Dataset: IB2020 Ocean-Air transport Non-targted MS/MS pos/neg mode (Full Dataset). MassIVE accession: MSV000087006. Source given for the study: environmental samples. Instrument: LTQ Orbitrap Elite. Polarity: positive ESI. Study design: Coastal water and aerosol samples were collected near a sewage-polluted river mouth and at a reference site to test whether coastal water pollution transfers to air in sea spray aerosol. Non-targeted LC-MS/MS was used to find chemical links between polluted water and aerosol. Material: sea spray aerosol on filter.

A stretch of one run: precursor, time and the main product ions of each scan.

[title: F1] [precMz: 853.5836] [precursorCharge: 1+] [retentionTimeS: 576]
# m/z;int (%)
853.582;100
853.720;4
853.786;4
$$$$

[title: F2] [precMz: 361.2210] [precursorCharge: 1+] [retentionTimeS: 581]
# m/z;int (%)
91.054;69
95.085;46
123.116;44
135.116;50
268.299;79
269.302;89
343.228;50
343.262;100
$$$$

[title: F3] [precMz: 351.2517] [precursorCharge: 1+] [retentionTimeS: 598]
# m/z;int (%)
123.116;19
201.163;23
241.194;19
273.220;23
283.205;75
301.215;56
315.231;26
319.226;22
333.242;100
351.256;50
$$$$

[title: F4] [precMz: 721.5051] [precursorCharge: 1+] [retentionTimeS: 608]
# m/z;int (%)
721.505;100
$$$$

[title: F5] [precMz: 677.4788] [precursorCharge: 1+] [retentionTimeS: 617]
# m/z;int (%)
677.479;100
677.577;3
677.623;3
$$$$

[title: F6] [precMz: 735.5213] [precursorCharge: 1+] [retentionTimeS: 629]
# m/z;int (%)
735.520;100
735.631;3
735.683;3
$$$$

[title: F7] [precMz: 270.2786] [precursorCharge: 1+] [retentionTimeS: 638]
# m/z;int (%)
270.046;13
270.242;10
270.278;100
$$$$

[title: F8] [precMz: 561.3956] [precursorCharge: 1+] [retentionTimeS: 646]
# m/z;int (%)
560.419;48
561.395;100
$$$$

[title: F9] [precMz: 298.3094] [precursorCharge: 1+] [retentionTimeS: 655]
# m/z;int (%)
256.263;1
298.308;100
$$$$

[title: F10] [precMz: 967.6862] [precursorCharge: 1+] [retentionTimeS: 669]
# m/z;int (%)
161.198;2
208.760;2
376.968;2
397.777;2
467.359;2
554.713;2
692.728;3
918.944;2
944.093;2
967.685;100
$$$$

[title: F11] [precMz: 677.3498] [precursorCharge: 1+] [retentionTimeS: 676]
# m/z;int (%)
59.054;1
195.099;1
211.093;1
227.126;1
421.218;1
489.354;2
505.347;2
557.400;3
667.069;1
677.350;100
$$$$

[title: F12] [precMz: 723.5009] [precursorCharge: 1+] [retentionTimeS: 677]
# m/z;int (%)
94.885;52
109.101;83
111.116;53
121.101;55
122.996;50
191.180;78
194.230;49
229.140;100
413.716;52
472.458;50
$$$$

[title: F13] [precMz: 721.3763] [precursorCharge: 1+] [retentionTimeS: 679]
# m/z;int (%)
601.417;100
$$$$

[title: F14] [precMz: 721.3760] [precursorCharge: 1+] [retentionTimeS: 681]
# m/z;int (%)
189.111;9
193.157;6
211.093;50
227.126;20
249.108;9
339.173;7
437.215;53
533.379;100
636.715;6
687.971;6
$$$$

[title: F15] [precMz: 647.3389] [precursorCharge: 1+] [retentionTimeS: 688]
# m/z;int (%)
489.357;1
527.388;4
528.392;1
647.339;100
$$$$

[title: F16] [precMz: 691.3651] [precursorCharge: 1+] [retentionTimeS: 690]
# m/z;int (%)
571.419;3
572.414;1
691.365;100
$$$$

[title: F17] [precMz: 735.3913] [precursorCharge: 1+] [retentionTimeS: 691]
# m/z;int (%)
615.439;3
735.390;100
$$$$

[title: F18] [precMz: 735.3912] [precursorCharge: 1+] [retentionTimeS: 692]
# m/z;int (%)
152.029;1
323.806;1
615.434;2
616.441;2
735.391;100
$$$$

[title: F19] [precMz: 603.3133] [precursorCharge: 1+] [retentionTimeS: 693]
# m/z;int (%)
152.847;1
483.364;4
523.353;1
603.313;100
$$$$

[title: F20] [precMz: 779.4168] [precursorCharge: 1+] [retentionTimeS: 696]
# m/z;int (%)
229.142;2
779.414;100
$$$$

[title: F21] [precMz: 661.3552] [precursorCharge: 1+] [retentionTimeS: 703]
# m/z;int (%)
239.006;1
405.224;3
489.356;4
541.406;3
661.355;100
$$$$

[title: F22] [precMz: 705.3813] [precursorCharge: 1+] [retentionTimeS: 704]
# m/z;int (%)
125.880;1
195.099;2
211.093;2
227.127;2
421.221;3
517.385;4
533.378;2
585.430;3
586.435;1
705.381;100
$$$$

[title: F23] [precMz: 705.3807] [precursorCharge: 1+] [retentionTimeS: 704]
# m/z;int (%)
191.180;2
585.431;3
705.380;100
$$$$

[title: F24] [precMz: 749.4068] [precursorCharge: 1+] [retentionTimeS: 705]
# m/z;int (%)
99.931;2
188.241;2
266.786;2
472.989;2
506.384;2
550.945;2
629.449;2
676.979;2
700.859;2
749.403;100
$$$$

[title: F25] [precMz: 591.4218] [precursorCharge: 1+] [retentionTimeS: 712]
# m/z;int (%)
69.070;3
79.992;3
209.116;5
297.239;3
388.477;4
479.233;24
503.371;4
531.399;40
535.294;62
591.428;100
$$$$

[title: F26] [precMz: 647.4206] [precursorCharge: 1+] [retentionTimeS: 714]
# m/z;int (%)
63.977;3
328.297;3
345.342;3
379.293;3
423.169;5
479.231;17
535.296;60
591.358;54
594.715;3
647.423;100
$$$$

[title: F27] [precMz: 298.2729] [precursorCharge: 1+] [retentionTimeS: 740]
# m/z;int (%)
58.915;2
60.005;2
87.996;2
100.927;2
107.107;2
227.114;2
276.893;2
298.274;100
$$$$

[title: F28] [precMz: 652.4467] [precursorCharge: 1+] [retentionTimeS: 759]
# m/z;int (%)
439.201;17
495.264;100
551.326;41
607.387;6
$$$$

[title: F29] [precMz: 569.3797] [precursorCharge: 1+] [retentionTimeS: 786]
# m/z;int (%)
126.010;8
135.115;7
194.115;7
198.942;6
259.752;7
263.297;6
278.821;7
345.130;32
457.255;100
526.482;7
$$$$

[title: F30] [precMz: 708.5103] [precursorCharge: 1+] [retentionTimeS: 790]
# m/z;int (%)
81.096;5
123.117;5
294.040;4
439.201;10
475.472;5
495.264;100
551.326;79
607.387;19
619.069;5
649.389;5
$$$$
